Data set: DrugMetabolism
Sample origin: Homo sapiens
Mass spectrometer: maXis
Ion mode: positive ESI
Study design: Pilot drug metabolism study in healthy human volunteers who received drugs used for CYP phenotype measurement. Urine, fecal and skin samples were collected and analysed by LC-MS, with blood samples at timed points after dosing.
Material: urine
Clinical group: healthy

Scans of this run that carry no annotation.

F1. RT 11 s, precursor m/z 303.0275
261.0055|999;218.9816|369;262.0057|353;263.0000|238;233.0113|232;200.9723|211;242.9937|148;215.0012|144;219.9796|107;220.9825|102;234.0130|87;182.9638|85;202.9678|84;234.9599|78;297.1135|52;303.0261|50;293.1450|45;200.9390|44;216.9972|44;241.9674|44;258.9155|44;281.8481|43;130.0132|41;235.9583|40;276.0349|39;184.9613|36;268.0386|36;298.9215|36;263.0289|35;276.9887|34;173.0354|32;183.9323|32;143.9519|31;230.8719|31;234.9274|31;244.9930|31

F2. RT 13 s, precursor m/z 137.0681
137.0680|999;92.0448|23;123.0236|13;128.0165|13;110.0517|9

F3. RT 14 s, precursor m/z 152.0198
76.0710|999;152.0202|695;77.0733|93;78.0727|60;107.0099|58;99.0413|54;110.0069|45;120.0232|40;138.0347|38;135.0538|34

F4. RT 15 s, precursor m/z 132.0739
132.0736|999;90.0500|232;114.0874|143;87.0528|20;114.0496|20;115.0490|15;111.0392|13;87.0363|11;97.0237|10;116.9876|8

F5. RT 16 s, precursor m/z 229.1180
229.1182|999;132.0620|176;169.0350|47;96.0422|31;182.0923|20;147.0900|19;157.0496|18;102.1361|15;126.0860|15;166.0842|15;183.0625|15;213.0988|15;115.0703|14;184.1061|14;176.0628|14;156.0741|13;97.0449|12;210.0486|12;210.0907|12;150.0068|12;212.0680|12;116.0673|11;95.0551|11;160.9362|11;133.0486|10;168.0275|10;173.0843|10;181.0560|10;211.0667|10;140.0717|10;115.0461|9;170.0382|9;164.0491|8

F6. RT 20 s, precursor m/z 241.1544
241.1542|999;141.0158|387;159.0265|383;205.0691|92;177.0373|79;196.0805|48;142.0196|29;222.0964|25;131.0303|23;168.0856|18;160.0307|17;165.0627|16;85.0243|13;206.0714|10;195.0692|9;180.0846|9;194.0618|8;166.0672|8;179.0760|8;154.0635|7;223.0821|6;224.0571|6;178.0451|6;210.0198|6;123.0044|5;201.0249|5;124.0454|5

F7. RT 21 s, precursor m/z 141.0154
141.0153|999;95.0082|537;85.0227|111;113.0190|48;123.0037|45;99.0042|29;96.0122|21;114.0250|13;96.0791|7;124.0371|6

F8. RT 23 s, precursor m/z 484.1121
262.0384|999;216.0326|347;263.0404|147;182.0789|55;264.0346|48;136.0718|43;217.0358|34;245.0124|24;280.0459|24;137.0737|22;261.0408|20;165.0517|20;183.0858|16;218.0288|16;260.0693|14;141.0167|14;259.0990|14;275.9941|13;170.0827|12;234.0020|12;112.0447|10;383.1100|10

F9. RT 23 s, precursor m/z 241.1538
241.1546|999;141.0153|168;159.0253|158;205.0691|55;177.0417|31;131.0388|13;225.0851|13;128.1084|10;160.0315|9;169.0476|8;180.0557|8;224.0921|8;161.0349|7;194.0568|7;196.0961|7;182.0930|7;152.0687|7;186.1033|6;199.1189|6;113.0162|6;116.0636|6;170.0498|6;103.0320|6;216.9239|5;143.0432|5;188.0330|5;206.0798|5

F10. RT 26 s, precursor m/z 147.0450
86.0551|999;147.0445|210;119.0129|145;87.0587|112;104.0654|85;87.0401|73;128.0680|43;101.0011|37;130.0471|16;131.0572|13;129.0634|12;87.0212|11;99.0401|11;111.0411|10

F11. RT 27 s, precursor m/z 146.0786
86.0550|999;146.0788|237;128.0682|105;87.0594|48;104.0668|43;119.0126|33;87.0406|23;136.0349|11

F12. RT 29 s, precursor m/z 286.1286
286.1286|999;209.0437|253;227.0544|170;85.0235|105;125.0204|78;210.0491|35;144.0990|24;143.0300|22;228.0581|13;269.1121|12;145.0984|10;86.0258|9;133.0990|7;114.0590|7;208.9931|7;122.0252|7;211.0656|7;184.0953|5;189.0370|5;249.9791|5
